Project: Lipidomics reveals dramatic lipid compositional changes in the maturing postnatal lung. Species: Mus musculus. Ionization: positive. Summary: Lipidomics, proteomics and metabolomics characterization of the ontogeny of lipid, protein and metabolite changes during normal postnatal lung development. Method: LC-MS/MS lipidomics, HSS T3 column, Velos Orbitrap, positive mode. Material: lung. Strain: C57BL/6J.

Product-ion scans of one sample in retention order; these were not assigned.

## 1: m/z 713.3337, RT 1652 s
653.2458 [999], 695.1952 [928], 654.3700 [420], 655.3202 [372], 609.7284 [248], 684.3472 [248]
572.5143 [243], 668.6078 [199], 585.3214 [166], 696.2115 [160], 469.2278 [146], 431.3019 [136]
683.1776 [134], 539.4269 [132], 619.6871 [131], 686.2899 [128], 675.4983 [126], 254.2309 [125]
704.2800 [125], 671.6707 [118], 407.2826 [111], 547.5773 [106], 601.4376 [105], 348.3785 [102]
657.5061 [94], 361.2615 [93], 431.9333 [88], 680.6807 [82]

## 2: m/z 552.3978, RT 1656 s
534.3989 [999], 184.0329 [758], 535.2357 [140], 507.5721 [31], 371.1373 [22]

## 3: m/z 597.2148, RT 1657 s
541.1540 [999], 597.2164 [646], 329.0951 [312], 409.0609 [260], 485.0918 [160], 99.0259 [158]
352.9988 [124], 273.0329 [51], 147.1160 [50], 255.0223 [40], 197.0018 [24], 311.0846 [23]
175.0143 [21], 239.0453 [20]

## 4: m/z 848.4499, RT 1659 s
663.4900 [999], 830.5360 [849], 761.4736 [259], 196.1288 [249], 184.0628 [216], 575.5845 [211]
805.5903 [198], 676.6016 [171], 707.6569 [170], 788.9406 [165], 789.6838 [165], 728.5619 [145]
566.2328 [137], 369.1852 [132], 816.6489 [129], 831.4280 [122], 664.1851 [99], 241.2107 [94]
568.3137 [91], 730.5081 [86], 798.5747 [85], 780.6084 [83], 773.1045 [82], 564.2430 [77]
804.8743 [76], 295.1812 [70], 748.8333 [66], 391.3032 [66]

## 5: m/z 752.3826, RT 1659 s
100.1115 [999], 184.0718 [431], 146.9806 [100], 710.2382 [46], 484.1266 [42], 99.0257 [39]
124.9985 [29], 186.8011 [28], 426.1243 [26], 147.1172 [25], 109.1002 [24], 526.2497 [24]
483.1229 [24], 668.2722 [24], 277.1543 [23], 364.3317 [22], 419.9362 [22], 121.1216 [22]
157.0604 [21], 104.0972 [20]

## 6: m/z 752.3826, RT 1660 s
653.4275 [999], 364.2736 [722], 693.3894 [665], 392.3335 [615], 734.6196 [603], 611.6106 [532]
752.3910 [220], 389.3142 [217], 710.3522 [213], 694.5162 [154], 540.2731 [145], 365.2436 [142]
612.6227 [103], 569.4706 [100], 735.5098 [98], 649.3723 [97], 716.7288 [94], 662.5415 [94]
711.2230 [93], 717.5027 [93], 628.4955 [91], 369.2151 [90], 598.3282 [85], 578.6826 [84]
667.2169 [83], 707.3053 [82], 568.3282 [80], 567.4067 [77]

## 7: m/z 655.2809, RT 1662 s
599.2183 [999], 543.1552 [539], 655.2810 [452], 598.2189 [154], 542.1575 [149], 411.0591 [96]
331.0913 [78], 330.0978 [61], 410.0636 [53], 329.0949 [48], 487.0919 [32], 409.0604 [30]
99.0257 [24], 101.0215 [21]

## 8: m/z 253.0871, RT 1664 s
235.1657 [999], 196.1067 [572], 236.1310 [285], 211.0085 [190], 138.0817 [164], 195.0620 [158]
178.1115 [122], 192.9957 [71], 217.2292 [63], 207.1632 [60], 194.1773 [47], 151.1851 [46]
180.0781 [42], 139.1858 [39], 197.1184 [36], 165.1756 [35], 169.1002 [35], 111.1481 [32]
181.1551 [31], 141.1245 [27], 127.0661 [26], 112.0158 [26], 191.0068 [23], 225.2371 [23]
175.0474 [22], 121.1070 [22], 221.0945 [21]

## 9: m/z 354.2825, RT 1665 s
103.0275 [999], 175.0371 [671], 337.1418 [315], 336.1156 [103], 266.9634 [63]

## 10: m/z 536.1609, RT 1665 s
299.0596 [999], 281.0493 [526], 149.0438 [433], 415.0340 [392], 344.9741 [229], 167.0542 [177]
359.0260 [133], 221.0826 [97], 223.0620 [91], 239.0928 [65], 341.0157 [57], 184.0720 [39]
225.0405 [37], 104.1065 [35], 326.9637 [30], 355.0679 [22]

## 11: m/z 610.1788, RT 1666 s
285.0078 [999], 355.0675 [920], 299.0597 [485], 221.0827 [465], 149.0438 [391], 239.0932 [300]
281.0493 [245], 400.9819 [221], 418.9925 [175], 344.9740 [169], 167.0541 [154], 184.0722 [103]
225.0415 [68], 415.0338 [59], 268.9754 [44], 359.0264 [37], 266.9994 [34], 404.4928 [20]

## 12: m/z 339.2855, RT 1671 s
321.2557 [999], 322.2622 [305], 303.2475 [187], 265.3017 [154], 279.2194 [147], 280.1990 [109]
239.2411 [84], 294.2736 [73], 151.1505 [59], 209.2456 [57], 282.2066 [52], 251.1896 [48]
180.1396 [45], 297.1808 [45], 305.1845 [43], 295.1144 [42], 281.3480 [41], 329.7878 [37]
263.3063 [35], 179.2328 [33], 278.1469 [33], 283.1291 [33], 121.0079 [33], 253.1303 [31]
185.1489 [30], 217.2152 [29], 166.0885 [29], 181.1208 [27]

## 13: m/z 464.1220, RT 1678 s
446.3681 [999], 445.3581 [524], 430.0383 [278], 120.0955 [277], 350.6917 [269], 103.1393 [261]
301.9279 [257], 111.0088 [247]

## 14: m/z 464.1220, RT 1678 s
446.3442 [999], 447.1126 [807], 445.4441 [270], 419.3753 [159], 418.6944 [145], 404.2241 [127]
429.4150 [57], 406.2080 [44], 390.2250 [42], 455.8456 [40], 291.1478 [40], 421.2957 [40]
400.4651 [39], 157.1277 [37], 436.3353 [33], 427.4207 [33], 389.3705 [33], 420.2238 [31]
434.3355 [29], 428.3073 [29], 377.3400 [29], 294.0665 [27], 376.1360 [25], 177.0607 [24]
213.8866 [24], 391.1564 [23], 329.0384 [23], 403.3041 [22]

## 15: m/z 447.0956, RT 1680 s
149.0222 [999], 361.0245 [892], 137.1310 [426], 373.2408 [331], 343.0093 [319], 163.0155 [307]
132.8301 [271], 238.1534 [247], 411.3319 [245], 337.2730 [240], 174.8605 [233], 209.1720 [225]
93.9737 [223], 212.9335 [217]

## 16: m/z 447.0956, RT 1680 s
431.0937 [999], 288.9961 [619], 429.1853 [593], 141.1656 [371], 307.2261 [275], 430.2826 [109]
99.1181 [104], 373.2056 [63], 149.0431 [63], 387.3102 [62], 405.1030 [48], 279.2871 [43]
417.2738 [41], 277.2325 [37], 307.9763 [36], 343.1418 [35], 383.3676 [34], 406.2987 [33]
403.2495 [30], 286.2854 [29], 223.0966 [29], 384.2873 [29], 402.3583 [29], 341.1542 [29]
269.2209 [28], 411.1521 [28], 305.1253 [28], 385.0788 [26]

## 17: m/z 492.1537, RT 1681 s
447.2705 [999], 474.4873 [248], 475.3415 [120], 432.3464 [94], 473.8799 [89], 431.7314 [53]
358.3923 [46], 338.3454 [43], 295.2402 [41], 288.0920 [39], 433.3603 [38], 483.1214 [37]
169.1723 [35], 387.2214 [33], 377.3115 [33], 408.8944 [33], 414.4030 [31], 461.8031 [30]
391.1778 [30], 404.0580 [27], 289.1482 [26], 429.3953 [26], 475.9965 [26], 434.3160 [25]
141.0934 [24], 450.4996 [24], 178.1230 [24], 362.0092 [23]

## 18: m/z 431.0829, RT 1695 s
342.9730 [999], 341.9837 [166], 340.9693 [154], 320.8629 [139], 311.2872 [79], 318.8749 [57]
413.2951 [53], 415.0179 [46], 343.9031 [37], 237.0947 [32], 360.9784 [31]

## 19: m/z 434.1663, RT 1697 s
237.0777 [999], 98.9837 [197], 163.0594 [114], 231.1476 [104], 364.0223 [60], 181.0693 [51]
362.0210 [37], 216.1362 [36], 363.0226 [33], 374.2396 [24], 232.1510 [21]

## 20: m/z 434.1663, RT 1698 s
385.1034 [999], 416.9480 [323], 237.0206 [252], 322.9298 [54], 384.4117 [33], 346.0012 [26]
385.8336 [24], 321.9554 [24], 320.8957 [22]

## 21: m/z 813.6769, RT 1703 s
183.9622 [999], 628.5906 [967], 795.7029 [320], 728.5458 [129], 796.6691 [113], 627.6152 [82]
208.0042 [82], 755.5045 [78], 479.3121 [73], 756.6544 [68], 184.8871 [59], 629.4163 [52]
777.6272 [48], 673.5909 [45], 798.5286 [45], 674.4586 [44], 455.1548 [41], 754.6115 [41]
710.4491 [40], 715.8038 [36], 729.5566 [35], 672.4972 [35], 726.5548 [34], 782.6079 [30]
778.5730 [29], 381.3036 [27], 781.4839 [26], 804.9800 [25]

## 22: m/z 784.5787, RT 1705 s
183.9852 [999], 725.5765 [257], 599.4456 [189], 766.3898 [170], 726.5732 [117], 643.4672 [75]
185.0962 [68], 784.5817 [54], 741.1646 [39], 313.1813 [39], 723.1732 [38], 767.3030 [36]
684.1047 [34], 186.0280 [31], 727.5886 [29], 753.3948 [28], 762.2654 [27], 364.3879 [27]
694.4983 [26], 763.6096 [26], 740.2311 [25], 502.3741 [25], 749.3693 [24], 608.5379 [22]
730.3685 [22], 574.3153 [22]

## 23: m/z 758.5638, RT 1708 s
183.9505 [999], 699.4365 [105], 280.9420 [102], 503.1428 [93], 429.1075 [49], 740.4462 [45]
698.5223 [35], 617.5795 [27], 355.2017 [23], 573.4672 [22], 673.4551 [22], 504.1158 [20]

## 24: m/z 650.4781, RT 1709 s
488.4777 [999], 184.0766 [219], 632.5220 [217], 633.5045 [170], 591.2690 [140], 590.3400 [131]
595.1193 [79], 606.5039 [67], 545.1937 [65], 565.0135 [62], 577.3458 [56], 552.4488 [51]
574.4876 [50], 614.4717 [48], 478.0972 [45], 383.0561 [44], 607.1978 [37], 256.2318 [37]
539.2566 [35], 490.1531 [34], 529.3790 [32], 267.3275 [31], 320.2522 [30], 605.4550 [30]
266.1838 [28], 509.5339 [27], 566.1785 [27], 597.5125 [26]

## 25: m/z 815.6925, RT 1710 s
183.9446 [999], 630.5623 [826], 797.6399 [324], 798.6707 [150], 756.5990 [120], 629.2693 [70]
184.9028 [61], 478.3929 [52], 631.4775 [51], 755.5378 [51], 757.6106 [47], 772.5500 [40]
674.4711 [32], 779.6423 [31], 730.6794 [29], 717.4640 [25], 793.8491 [24], 656.5207 [21]
758.3599 [20], 506.4775 [20]

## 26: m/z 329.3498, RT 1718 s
98.9837 [999], 195.0347 [494], 187.1103 [222], 268.2614 [122], 116.9670 [102], 174.9908 [95]
128.9527 [72], 268.9464 [65], 269.1877 [54], 255.1180 [49], 197.0766 [36], 183.0620 [32]
176.9863 [28], 287.0049 [26], 272.9907 [25], 227.1398 [23]

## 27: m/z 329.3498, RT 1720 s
252.8868 [999], 311.2204 [652], 251.0158 [486], 269.1333 [323], 255.1961 [217], 268.2321 [211]
312.1209 [186], 187.1469 [151], 271.2859 [110], 195.1098 [103], 284.3416 [93], 253.9696 [87]
177.0335 [81], 175.0053 [79], 287.9973 [61], 299.1747 [54], 199.9232 [46], 239.2271 [46]
246.9693 [44], 241.1678 [42], 197.1797 [35], 237.1205 [34], 176.1319 [33], 231.0455 [32]
269.9560 [32], 285.1768 [32], 164.2054 [29], 294.2807 [29]

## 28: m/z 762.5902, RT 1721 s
183.9429 [999], 577.5933 [317], 744.4772 [130], 185.0551 [106], 545.4225 [43], 506.2260 [42]
186.0604 [40], 621.8229 [39], 219.0780 [38], 664.6155 [31], 740.4943 [30], 688.9878 [29]
681.1610 [28], 660.1331 [28], 745.4353 [27], 198.7978 [26], 479.2467 [25], 478.4070 [25]
343.0931 [25], 659.2872 [25], 280.9782 [20], 728.8999 [20], 753.8820 [20]

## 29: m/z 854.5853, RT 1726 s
836.5604 [999], 183.9956 [715], 669.6034 [389], 795.5798 [82], 837.5596 [78], 767.4553 [45]
818.6437 [43], 794.1841 [35], 478.2368 [34], 655.5589 [25], 736.3958 [25], 791.6462 [25]
738.9806 [24], 651.5887 [23], 668.5032 [22], 641.4485 [22], 663.3900 [21], 823.6149 [21]
205.7707 [21], 184.8447 [20]

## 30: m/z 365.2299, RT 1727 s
261.0956 [999], 279.1059 [923], 313.1630 [411], 245.1006 [404], 315.1786 [389], 211.0438 [381]
263.1114 [264], 193.0334 [219], 331.1736 [186], 195.0490 [144], 247.1163 [144], 297.1684 [103]
365.2292 [81], 229.1056 [66], 177.0383 [51], 266.2831 [29]
